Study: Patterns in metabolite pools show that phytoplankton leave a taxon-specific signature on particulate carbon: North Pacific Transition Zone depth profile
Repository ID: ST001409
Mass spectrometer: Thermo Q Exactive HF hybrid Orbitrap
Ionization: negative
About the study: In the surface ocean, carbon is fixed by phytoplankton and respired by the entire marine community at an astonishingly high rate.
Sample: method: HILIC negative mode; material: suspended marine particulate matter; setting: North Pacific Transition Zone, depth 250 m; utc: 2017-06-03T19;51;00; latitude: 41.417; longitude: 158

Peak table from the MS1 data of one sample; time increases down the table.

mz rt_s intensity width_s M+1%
74.024 5 4.5e5 5 -
88.987 5 4.2e5 5 -
110.024 5 3.6e5 6 -
115.003 5 3.5e5 5 -
100.003 5 3.3e5 5 -
128.034 5 2.3e5 7 -
116.034 5 2.3e5 6 -
103.003 5 2.1e5 7 -
129.018 5 1.6e5 5 -
160.896 5 1.5e5 5 -
185.083 5 1.4e5 5 -
127.014 5 1.0e5 5 -
197.082 5 7.7e4 6 -
96.911 8 3.0e5 10 -
94.913 8 2.7e5 8 -
162.893 8 2.5e5 8 -
194.906 9 2.0e5 25 -
122.967 9 1.9e5 10 -
227.620 10 3.2e5 14 -
65.013 10 2.3e5 4 -
158.911 10 2.1e5 7 -
160.911 10 2.1e5 49 -
130.930 11 2.4e5 32 -
162.960 11 2.0e5 21 -
101.035 11 1.5e5 6 -
213.073 12 2.3e5 6 -
138.019 12 2.1e5 7 -
312.012 12 1.2e5 8 -
239.140 13 1.9e5 8 -
226.054 13 1.7e5 18 -
143.034 13 1.7e5 12 -
80.011 14 3.4e5 24 -
157.015 14 2.1e5 18 -
60.978 15 1.9e5 11 -
272.019 15 1.4e5 8 -
154.087 18 1.1e5 5 -
72.008 20 1.9e5 13 -
61.003 21 4.1e5 16 -
206.047 22 4.1e5 44 -
250.037 22 2.1e5 53 -
272.019 22 1.6e5 7 -
157.050 22 1.3e5 12 -
171.066 22 1.3e5 10 -
91.029 24 4.2e5 4 -
132.056 24 4.0e5 9 -
227.614 24 2.8e5 19 -
124.051 24 1.7e5 16 -
312.012 24 1.4e5 7 -
143.071 25 1.4e5 7 -
249.970 25 1.8e5 12 -
238.109 27 1.4e5 12 -
60.974 27 1.9e5 11 -
61.027 28 3.8e5 32 -
102.055 30 2.1e5 69 -
256.237 31 2.1e5 28 -
95.024 31 1.5e5 13 -
61.009 32 2.9e5 10 -
158.911 32 1.6e5 13 -
100.039 34 2.0e5 6 -
60.980 35 2.6e5 18 -
143.034 35 1.9e5 48 -
60.957 36 2.7e5 6 -
123.055 37 1.8e5 34 -
272.019 37 1.3e5 16 -
107.035 38 4.6e5 6 -
132.056 38 2.4e5 7 -
227.202 38 1.6e5 26 -
213.073 38 1.5e5 30 -
355.099 38 1.1e5 6 -
227.606 39 2.4e5 14 -
158.008 40 1.4e5 5 -
145.051 43 1.6e5 8 -
134.035 43 1.2e5 8 -
60.974 44 2.0e5 21 -
167.054 45 1.4e5 18 -
95.979 45 1.2e5 12 -
112.985 46 1.6e5 20 -
74.993 46 1.5e5 14 -
61.027 47 3.6e5 23 -
100.039 48 1.8e5 21 -
249.970 49 1.5e5 18 -
238.109 49 1.5e5 9 -
91.039 49 1.2e5 7 -
293.177 50 1.2e5 6 -
215.074 52 1.3e5 6 -
138.019 52 1.1e5 7 -
227.600 53 2.3e5 28 -
64.000 53 1.6e5 9 -
89.023 53 1.5e5 53 -
114.019 53 1.0e5 7 -
151.039 53 8.5e4 6 -
61.009 55 1.7e5 11 -
72.008 55 1.5e5 5 -
144.975 55 1.5e5 43 -
98.966 55 1.2e5 11 -
302.034 55 1.0e5 7 -
227.202 56 1.6e5 25 -
60.957 58 3.9e5 15 -
256.237 58 2.2e5 38 -
91.029 58 2.1e5 9 -
